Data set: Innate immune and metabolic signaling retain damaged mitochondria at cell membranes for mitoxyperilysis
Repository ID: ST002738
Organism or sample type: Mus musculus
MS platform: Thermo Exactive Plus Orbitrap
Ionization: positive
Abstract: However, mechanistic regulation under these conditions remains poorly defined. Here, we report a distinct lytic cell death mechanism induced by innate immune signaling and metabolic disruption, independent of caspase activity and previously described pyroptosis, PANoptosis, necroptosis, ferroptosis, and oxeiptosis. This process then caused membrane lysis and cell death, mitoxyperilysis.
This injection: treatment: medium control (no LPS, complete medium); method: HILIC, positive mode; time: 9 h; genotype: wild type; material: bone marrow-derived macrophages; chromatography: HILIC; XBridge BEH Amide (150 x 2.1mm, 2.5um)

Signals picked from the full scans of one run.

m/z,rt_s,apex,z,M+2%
116.986,1833,9.6e5,-,-
261.100,1843,4.4e5,-,-
217.049,1843,4.1e5,-,-
158.996,1848,1.4e6,-,-
177.007,1853,7.1e5,-,-
176.023,1855,8.0e5,-,-
200.023,1855,6.3e5,-,-
180.978,1855,2.5e5,-,-
179.106,1935,3.1e5,-,-
188.176,1986,3.9e5,-,-
127.075,2008,4.2e5,-,-
74.060,2093,2.1e6,-,-
153.091,2154,3.2e5,-,-
108.074,2230,1.1e6,-,-
129.091,2234,3.1e5,-,-
171.101,2237,2.8e5,-,-
123.080,2256,3.6e5,-,-
139.075,2256,3.5e5,-,-
312.289,2264,6.8e5,-,-
81.070,2266,3.1e5,-,-
88.076,2276,1.3e6,-,-
295.262,2286,3.2e5,-,-
298.281,2288,6.4e5,-,-
269.247,2295,1.1e6,-,-
273.221,2295,2.8e5,-,-
141.091,2305,4.8e5,-,-
286.273,2308,6.6e5,-,-
265.252,2308,3.5e5,-,-
127.112,2312,3.1e5,-,-
297.278,2342,3.2e6,-,-
288.289,2351,1.8e6,1,-
315.308,2351,8.4e5,-,-
113.060,2364,5.0e5,-,-
104.070,2364,2.8e5,-,-
99.080,2368,2.5e5,-,-
169.086,2371,3.4e5,-,-
85.065,2371,3.4e5,-,-
109.101,2373,5.4e5,-,-
139.112,2373,3.2e5,-,-
173.117,2373,2.7e5,-,-
69.070,2383,2.4e5,-,-
61.048,2390,1.8e6,-,-
125.060,2390,2.7e5,-,-
157.122,2400,2.6e5,-,-
61.042,2403,3.1e5,-,-
157.086,2403,2.8e5,-,-
161.024,2405,5.7e5,-,-
115.075,2415,6.2e5,-,-
101.060,2417,4.7e5,-,-
111.080,2417,4.5e5,-,-
95.085,2417,3.7e5,-,-
371.100,2417,3.5e5,-,-
97.065,2420,3.9e5,-,-
99.044,2422,5.2e5,-,-
74.096,2432,3.3e6,1,-
208.190,2432,8.8e5,1,-
62.049,2439,2.8e5,-,-
125.096,2451,4.4e5,-,-
119.085,2454,7.8e5,-,-
133.061,2463,2.4e5,-,-
208.991,2481,3.8e5,-,-
227.179,2481,2.4e5,-,-
223.111,2483,2.7e5,-,-
231.174,2488,3.1e5,-,-
168.998,2490,8.3e5,-,-
143.107,2495,3.6e5,-,-
155.974,2498,3.8e6,-,-
173.985,2498,1.6e6,-,-
96.995,2500,3.1e5,-,-
118.086,2505,2.0e6,1,-
74.060,2507,2.5e6,-,-
87.092,2510,1.8e6,1,-
161.096,2510,1.7e6,1,-
203.106,2510,7.4e5,-,-
137.060,2510,5.9e5,-,-
221.117,2510,5.9e5,-,-
85.076,2512,3.3e6,1,-
101.071,2512,1.6e6,-,-
83.060,2512,1.5e6,-,-
189.058,2512,1.1e6,-,-
119.081,2512,1.1e6,-,-
103.086,2512,7.2e5,-,-
75.055,2512,7.2e5,-,-
126.102,2512,5.9e5,-,-
232.998,2512,4.9e5,-,-
76.039,2512,4.8e5,-,-
128.118,2512,4.2e5,-,-
87.055,2512,3.2e5,-,-
89.071,2515,6.1e5,-,-
191.073,2515,2.7e5,-,-
124.087,2517,2.1e6,-,-
98.071,2517,8.0e5,-,-
131.118,2517,4.1e5,-,-
179.093,2517,3.3e5,-,-
99.055,2517,2.7e5,-,-
253.216,2517,2.6e5,-,-
85.040,2517,2.6e5,-,-
271.226,2517,2.4e5,-,-
165.021,2520,1.1e6,-,-
147.011,2520,4.4e5,-,-
299.257,2520,4.0e5,-,-
100.112,2522,4.8e5,-,-
123.117,2522,2.7e5,-,-
181.122,2522,2.6e5,-,-
137.096,2522,2.4e5,-,-
399.250,2525,1.7e6,1,-
123.080,2525,7.3e5,-,-
171.138,2525,3.2e5,-,-
121.101,2525,3.1e5,-,-
135.117,2525,2.7e5,-,-
191.179,2525,2.7e5,-,-
111.092,2527,1.9e6,-,-
276.195,2527,1.3e6,1,-
199.169,2527,1.1e6,1,-
114.091,2527,1.1e6,1,-
149.060,2527,9.9e5,-,-
111.117,2527,6.4e5,-,-
228.195,2527,5.1e5,-,-
163.076,2527,4.2e5,-,-
291.252,2527,3.5e5,-,-
336.310,2527,3.5e5,-,-
388.316,2527,3.2e5,-,-
330.263,2527,3.2e5,-,-
304.247,2527,3.1e5,-,-
149.023,2529,2.8e6,1,-
279.158,2529,9.8e5,1,-
113.107,2529,6.3e5,-,-
158.154,2529,6.2e5,-,-
205.086,2529,3.5e5,-,-
172.169,2529,2.9e5,-,-
219.047,2532,9.7e5,1,-
290.268,2532,6.3e5,-,-
208.169,2532,4.7e5,-,-
236.073,2532,3.7e5,-,-
209.165,2532,3.0e5,-,-
288.253,2532,2.7e5,-,-
328.266,2532,2.7e5,-,-
239.081,2539,2.6e5,-,-
125.107,2549,1.4e6,1,-
122.096,2554,2.2e6,1,-
210.160,2564,4.3e5,1,-
238.191,2566,6.1e5,1,-
209.201,2576,6.7e5,1,-
195.185,2581,1.6e6,1,-
181.170,2588,1.7e6,1,-
274.273,2591,1.9e6,1,-
167.154,2596,2.9e6,1,-
246.242,2598,9.1e5,1,-
266.222,2598,3.6e5,1,-
157.975,2598,3.5e5,-,-
529.889,2598,2.9e5,-,-
199.001,2598,2.8e5,-,-
153.139,2601,2.5e6,1,-
242.284,2606,1.0e6,1,-
473.264,2608,2.9e5,1,-
218.211,2615,4.2e5,1,-
181.170,2630,5.2e5,1,-
167.154,2647,1.1e6,1,-
85.040,2665,4.1e5,-,-
